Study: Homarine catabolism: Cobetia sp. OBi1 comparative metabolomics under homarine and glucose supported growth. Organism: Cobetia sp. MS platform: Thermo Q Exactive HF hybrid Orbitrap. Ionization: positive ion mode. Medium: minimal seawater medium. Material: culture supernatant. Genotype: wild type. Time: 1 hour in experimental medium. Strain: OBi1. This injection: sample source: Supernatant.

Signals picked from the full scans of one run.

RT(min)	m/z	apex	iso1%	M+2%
8.50	85.077	1.1e5	-	-
8.50	398.041	6.8e4	-	-
8.50	350.138	3.7e4	-	-
8.50	163.098	3.4e4	-	-
8.50	109.102	2.7e4	-	-
8.50	172.097	2.6e4	-	-
8.50	94.029	2.6e4	-	-
8.50	170.118	2.6e4	-	-
8.50	185.165	1.8e4	-	-
8.52	139.018	1.7e5	-	-
8.52	258.040	5.0e4	-	-
8.52	242.223	3.9e4	-	-
8.52	400.036	3.3e4	-	-
8.52	114.055	3.0e4	-	-
8.52	134.072	2.7e4	-	-
8.52	276.128	2.6e4	-	-
8.52	352.260	2.2e4	-	-
8.52	120.066	1.9e4	-	-
8.53	232.155	7.6e4	-	-
8.53	257.151	3.9e4	-	-
8.53	126.103	2.8e4	-	-
8.53	151.097	2.5e4	-	-
8.53	251.223	2.3e4	-	-
8.53	167.093	2.1e4	-	-
8.53	147.081	2.0e4	-	-
8.55	182.048	2.3e4	-	-
8.55	117.103	2.2e4	-	-
8.55	105.068	2.0e4	-	-
8.55	230.093	1.9e4	-	-
8.56	146.001	1.2e5	-	-
8.56	147.998	4.9e4	-	-
8.56	140.057	2.4e4	-	-
8.56	128.107	2.1e4	-	-
8.56	130.050	1.9e4	-	-
8.58	299.155	2.1e4	-	-
8.58	241.060	1.9e4	-	-
8.60	129.103	1.0e5	-	-
8.60	318.080	2.2e4	-	-
8.60	371.093	2.1e4	-	-
8.61	105.045	5.1e4	-	-
8.61	393.085	2.5e4	-	-
8.63	360.180	2.1e5	16	-
8.63	200.059	4.5e4	-	-
8.63	333.169	2.3e4	-	-
8.63	323.057	2.1e4	-	-
8.63	208.170	2.0e4	-	-
8.63	299.044	1.9e4	-	-
8.64	263.161	5.2e4	-	-
8.64	138.066	3.4e4	-	-
8.64	372.062	2.7e4	-	-
8.64	343.155	2.3e4	-	-
8.66	60.058	1.3e5	-	-
8.66	133.061	7.1e4	-	-
8.66	115.051	5.9e4	-	-
8.66	84.081	4.3e4	-	-
8.66	217.061	2.5e4	-	-
8.67	130.087	1.5e5	-	-
8.67	232.061	1.2e5	-	-
8.67	247.166	2.1e4	-	-
8.67	384.403	1.9e4	-	-
8.69	189.114	2.0e4	-	-
8.69	159.113	1.9e4	-	-
8.70	180.041	4.1e4	-	-
8.70	206.103	4.0e4	-	-
8.70	210.930	2.1e4	-	-
8.70	129.077	2.0e4	-	-
8.70	209.154	1.9e4	-	-
8.72	182.082	6.0e4	-	-
8.72	152.082	2.7e4	-	-
8.72	164.071	2.4e4	-	-
8.73	400.974	2.3e4	-	-
8.73	318.080	2.3e4	-	-
8.73	251.223	2.1e4	-	-
8.73	202.023	2.1e4	-	-
8.73	156.102	2.0e4	-	-
8.73	124.043	2.0e4	-	-
8.75	183.010	4.5e4	-	-
8.75	277.083	2.5e4	-	-
8.75	235.129	2.3e4	-	-
8.75	294.207	1.9e4	-	-
8.76	129.139	2.2e4	-	-
8.76	230.093	2.2e4	-	-
8.76	164.093	2.2e4	-	-
8.76	140.144	2.1e4	-	-
8.76	211.108	2.1e4	-	-
8.76	407.050	2.0e4	-	-
8.78	200.071	4.3e4	-	-
8.78	168.066	4.1e4	-	-
8.78	197.112	3.4e4	-	-
8.78	158.081	2.3e4	-	-
8.78	243.134	2.0e4	-	-
8.80	136.076	2.6e4	-	-
8.80	371.030	2.3e4	-	-
8.80	302.103	2.0e4	-	-
8.81	127.073	9.0e4	-	-
8.81	225.132	6.1e4	-	-
8.81	189.087	5.0e4	-	-
8.83	105.045	4.6e4	-	-
8.83	447.034	2.6e4	-	-
8.84	216.980	5.5e4	-	-
